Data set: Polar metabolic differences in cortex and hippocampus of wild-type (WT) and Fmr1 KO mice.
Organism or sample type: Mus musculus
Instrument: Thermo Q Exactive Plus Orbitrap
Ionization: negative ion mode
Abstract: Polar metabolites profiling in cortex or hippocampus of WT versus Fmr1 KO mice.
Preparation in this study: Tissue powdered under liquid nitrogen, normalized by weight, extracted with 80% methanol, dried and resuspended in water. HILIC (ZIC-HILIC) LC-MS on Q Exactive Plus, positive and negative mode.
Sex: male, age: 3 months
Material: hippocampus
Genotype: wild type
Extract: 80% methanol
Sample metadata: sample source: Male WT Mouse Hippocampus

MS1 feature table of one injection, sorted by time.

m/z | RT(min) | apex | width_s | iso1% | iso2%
261.079 | 5.46 | 1.0e5 | 16 | - | -
919.487 | 5.46 | 5.4e4 | 13 | - | -
187.026 | 5.46 | 3.9e4 | 6 | - | -
144.110 | 5.46 | 3.4e4 | 13 | - | -
231.048 | 5.46 | 3.2e4 | 6 | - | -
187.033 | 5.48 | 1.9e5 | 7 | - | -
364.095 | 5.48 | 9.7e4 | 14 | - | -
235.039 | 5.48 | 9.4e4 | 17 | - | -
461.079 | 5.48 | 6.3e4 | 13 | - | -
211.008 | 5.48 | 4.9e4 | 17 | - | -
201.113 | 5.48 | 4.0e4 | 29 | - | -
180.033 | 5.48 | 3.9e4 | 11 | - | -
74.990 | 5.48 | 3.2e4 | 37 | - | -
372.105 | 5.49 | 3.8e4 | 16 | - | -
115.075 | 5.51 | 2.7e5 | 26 | - | -
89.014 | 5.51 | 2.5e5 | 6 | - | -
145.051 | 5.51 | 2.3e5 | 4 | - | -
193.071 | 5.51 | 1.1e5 | 21 | - | -
233.083 | 5.51 | 1.0e5 | 12 | 5 | -
150.066 | 5.51 | 9.5e4 | 7 | - | -
159.066 | 5.51 | 9.5e4 | 20 | - | -
196.072 | 5.51 | 8.5e4 | 30 | - | -
187.061 | 5.51 | 5.4e4 | 7 | - | -
100.984 | 5.51 | 4.0e4 | 34 | - | -
252.965 | 5.51 | 3.4e4 | 14 | - | -
125.096 | 5.51 | 3.4e4 | 27 | - | -
240.870 | 5.51 | 3.2e4 | 4 | - | -
492.172 | 5.51 | 4.2e4 | 13 | - | -
131.035 | 5.53 | 1.8e5 | 6 | - | -
120.055 | 5.53 | 1.7e5 | 6 | - | -
157.051 | 5.53 | 1.6e5 | 4 | - | -
130.040 | 5.53 | 1.3e5 | 4 | - | -
163.061 | 5.53 | 9.3e4 | 20 | - | -
470.189 | 5.53 | 6.3e4 | 13 | 26 | -
228.088 | 5.53 | 4.5e4 | 4 | - | -
760.253 | 5.53 | 4.5e4 | 13 | - | -
202.108 | 5.53 | 4.3e4 | 11 | - | -
237.089 | 5.53 | 4.0e4 | 3 | - | -
242.104 | 5.53 | 3.9e4 | 3 | - | -
230.104 | 5.53 | 3.4e4 | 3 | - | -
255.100 | 5.53 | 3.1e4 | 6 | - | -
129.018 | 5.55 | 2.7e5 | 31 | - | -
110.999 | 5.55 | 6.1e4 | 111 | - | -
366.094 | 5.55 | 5.7e4 | 14 | - | -
147.029 | 5.55 | 3.3e4 | 21 | - | -
247.063 | 5.56 | 7.0e4 | 11 | - | -
208.072 | 5.58 | 3.6e4 | 9 | - | -
281.089 | 5.58 | 4.7e4 | 17 | - | -
148.043 | 5.60 | 3.2e5 | 9 | - | -
89.032 | 5.60 | 1.1e5 | 6 | - | -
305.029 | 5.60 | 7.5e4 | 31 | - | -
738.272 | 5.60 | 6.5e4 | 14 | - | -
231.098 | 5.60 | 5.5e4 | 24 | - | -
127.075 | 5.60 | 3.8e4 | 16 | - | -
86.023 | 5.60 | 3.2e4 | 27 | - | -
121.028 | 5.62 | 3.0e5 | 30 | - | -
396.116 | 5.62 | 9.6e4 | 24 | - | -
124.050 | 5.62 | 5.4e4 | 10 | - | -
307.105 | 5.62 | 5.0e4 | 17 | - | -
83.012 | 5.62 | 3.4e4 | 11 | - | -
267.212 | 5.65 | 4.3e4 | 6 | - | -
306.058 | 5.65 | 4.2e4 | 14 | - | -
418.098 | 5.65 | 3.5e4 | 33 | - | -
161.082 | 5.65 | 3.4e4 | 7 | - | -
171.067 | 5.67 | 1.2e5 | 19 | - | -
130.040 | 5.67 | 1.1e5 | 10 | - | -
133.051 | 5.67 | 8.6e4 | 11 | - | -
237.091 | 5.67 | 4.6e4 | 10 | - | -
160.051 | 5.67 | 3.9e4 | 14 | - | -
146.035 | 5.67 | 3.8e4 | 9 | - | -
132.056 | 5.70 | 2.9e5 | 14 | - | -
91.029 | 5.70 | 1.3e5 | 13 | - | -
157.051 | 5.70 | 1.2e5 | 11 | - | -
131.035 | 5.70 | 1.1e5 | 9 | - | -
148.051 | 5.70 | 1.1e5 | 11 | - | -
118.040 | 5.70 | 1.0e5 | 13 | - | -
105.045 | 5.70 | 9.4e4 | 11 | - | -
267.054 | 5.70 | 8.4e4 | 22 | 30 | -
136.050 | 5.70 | 8.0e4 | 13 | - | -
123.055 | 5.70 | 7.4e4 | 14 | - | -
135.035 | 5.70 | 6.0e4 | 17 | - | -
122.035 | 5.70 | 5.9e4 | 13 | - | -
162.066 | 5.70 | 5.8e4 | 13 | - | -
146.071 | 5.70 | 5.4e4 | 10 | - | -
175.062 | 5.70 | 5.2e4 | 13 | - | -
266.932 | 5.70 | 4.8e4 | 7 | - | -
267.028 | 5.70 | 4.6e4 | 8 | - | -
198.078 | 5.70 | 4.5e4 | 11 | - | -
177.077 | 5.70 | 4.3e4 | 14 | - | -
119.024 | 5.70 | 4.2e4 | 11 | - | -
107.024 | 5.70 | 4.1e4 | 13 | - | -
135.055 | 5.70 | 3.5e4 | 9 | - | -
210.078 | 5.70 | 3.5e4 | 11 | - | -
709.353 | 5.70 | 3.3e4 | 7 | - | -
183.067 | 5.70 | 3.2e4 | 11 | - | -
156.056 | 5.70 | 3.1e4 | 6 | - | -
83.024 | 5.72 | 2.2e5 | 14 | - | -
293.070 | 5.72 | 5.5e4 | 23 | - | -
135.034 | 5.72 | 4.7e4 | 16 | - | -
365.050 | 5.72 | 4.7e4 | 26 | - | -
182.048 | 5.72 | 4.7e4 | 17 | - | -
176.056 | 5.72 | 4.3e4 | 26 | - | -
558.140 | 5.74 | 1.4e5 | 24 | 24 | -
322.114 | 5.74 | 1.4e5 | 28 | - | -
803.237 | 5.74 | 8.4e4 | 17 | 40 | -
268.071 | 5.75 | 3.4e5 | 22 | - | -
331.073 | 5.77 | 1.4e5 | 18 | 19 | -
357.089 | 5.77 | 1.3e5 | 37 | - | -
290.059 | 5.77 | 5.8e4 | 28 | - | -
307.053 | 5.77 | 3.8e4 | 31 | - | -
351.056 | 5.77 | 3.7e4 | 26 | - | -
479.165 | 5.77 | 3.3e4 | 20 | - | -
931.495 | 5.77 | 3.2e4 | 9 | - | -
542.144 | 5.77 | 9.7e4 | 20 | - | -
143.107 | 5.79 | 3.1e5 | 9 | - | -
308.081 | 5.79 | 1.3e5 | 26 | - | -
825.219 | 5.79 | 7.2e4 | 20 | - | -
100.039 | 5.79 | 4.8e4 | 61 | - | -
267.042 | 5.79 | 3.9e4 | 9 | - | -
573.111 | 5.80 | 1.0e5 | 24 | - | -
267.097 | 5.80 | 4.7e4 | 17 | - | -
847.200 | 5.82 | 6.9e4 | 27 | 49 | -
267.028 | 5.82 | 5.5e4 | 3 | - | -
135.025 | 5.82 | 4.9e4 | 7 | - | -
267.115 | 5.82 | 3.8e4 | 4 | - | -
121.040 | 5.84 | 2.8e5 | 66 | - | -
88.039 | 5.84 | 1.9e5 | 45 | - | -
478.162 | 5.84 | 1.2e5 | 31 | - | -
247.046 | 5.84 | 6.0e4 | 12 | - | -
136.039 | 5.84 | 4.7e4 | 10 | - | -
175.115 | 5.84 | 4.0e4 | 124 | - | -
129.091 | 5.86 | 2.5e5 | 13 | - | -
352.051 | 5.86 | 2.3e5 | 18 | - | -
155.009 | 5.86 | 2.3e5 | 11 | - | -
267.118 | 5.86 | 4.4e4 | 4 | - | -
235.953 | 5.86 | 4.4e4 | 24 | - | -
125.034 | 5.86 | 3.5e4 | 6 | - | -
267.025 | 5.86 | 3.1e4 | 3 | - | -
253.050 | 5.87 | 1.1e5 | 22 | 10 | -
146.965 | 5.89 | 1.8e5 | 17 | - | -
208.028 | 5.89 | 1.1e5 | 20 | - | -
89.021 | 5.89 | 9.8e4 | 6 | - | -
283.078 | 5.89 | 3.5e4 | 14 | - | -
124.039 | 5.89 | 3.1e4 | 39 | - | -
142.997 | 5.91 | 1.2e5 | 9 | - | -
131.034 | 5.91 | 5.7e4 | 19 | - | -
579.119 | 5.91 | 5.4e4 | 13 | 32 | -
455.153 | 5.91 | 4.6e4 | 20 | - | -
130.050 | 5.91 | 3.9e4 | 33 | - | -
253.031 | 5.91 | 3.7e4 | 11 | - | -
144.110 | 5.91 | 3.6e4 | 26 | - | -
919.488 | 5.91 | 3.1e4 | 7 | - | -
144.029 | 5.94 | 2.1e5 | 9 | - | -
116.049 | 5.94 | 9.0e4 | 17 | - | -
143.081 | 5.94 | 3.4e4 | 19 | - | -
236.004 | 5.96 | 1.8e5 | 14 | - | -
449.025 | 5.96 | 9.2e4 | 13 | 20 | -
453.103 | 5.96 | 6.1e4 | 12 | 22 | -
142.065 | 5.96 | 3.4e4 | 6 | - | -
493.146 | 5.96 | 6.5e4 | 12 | 24 | -
329.048 | 5.96 | 5.8e4 | 13 | - | -
477.135 | 5.96 | 3.8e4 | 18 | 22 | -
169.061 | 5.98 | 6.0e4 | 23 | - | -
125.071 | 5.98 | 5.1e4 | 23 | - | -
89.027 | 5.98 | 5.0e4 | 12 | - | -
154.050 | 5.98 | 3.3e4 | 22 | - | -
498.339 | 5.98 | 3.3e4 | 10 | - | -
126.018 | 6.01 | 2.3e5 | 9 | - | -
225.064 | 6.01 | 8.9e4 | 14 | 18 | -
186.114 | 6.01 | 3.4e4 | 98 | - | -
268.060 | 6.01 | 3.5e4 | 26 | - | -
155.082 | 6.03 | 1.1e5 | 23 | - | -
220.178 | 6.03 | 4.1e4 | 36 | - | -
140.985 | 6.03 | 3.8e4 | 16 | - | -
379.099 | 6.03 | 3.5e4 | 10 | - | -
213.143 | 6.03 | 3.2e4 | 32 | - | -
126.986 | 6.06 | 2.1e5 | 6 | - | -
74.023 | 6.06 | 1.3e5 | 27 | - | -
145.061 | 6.06 | 9.3e4 | 24 | - | -
127.050 | 6.06 | 8.5e4 | 22 | - | -
78.958 | 6.06 | 8.2e4 | 17 | - | -
192.033 | 6.06 | 6.1e4 | 17 | - | -
192.022 | 6.06 | 3.4e4 | 19 | - | -
177.033 | 6.08 | 1.3e5 | 22 | - | -
136.039 | 6.08 | 8.8e4 | 20 | - | -
209.054 | 6.08 | 3.3e4 | 13 | - | -
336.057 | 6.10 | 9.2e4 | 13 | 11 | -
203.067 | 6.10 | 7.9e4 | 29 | - | -
104.034 | 6.10 | 4.4e4 | 13 | - | -
305.081 | 6.10 | 4.0e4 | 34 | - | -
83.024 | 6.13 | 3.0e5 | 7 | - | -
132.055 | 6.13 | 2.8e5 | 9 | - | -
106.979 | 6.13 | 1.9e5 | 7 | - | -
82.028 | 6.13 | 1.5e5 | 20 | - | -
136.050 | 6.13 | 1.1e5 | 9 | - | -
81.044 | 6.13 | 7.8e4 | 20 | - | -
320.062 | 6.13 | 7.0e4 | 16 | 17 | -
86.023 | 6.13 | 5.4e4 | 19 | - | -
95.024 | 6.13 | 5.3e4 | 7 | - | -
112.039 | 6.13 | 3.2e4 | 33 | - | -
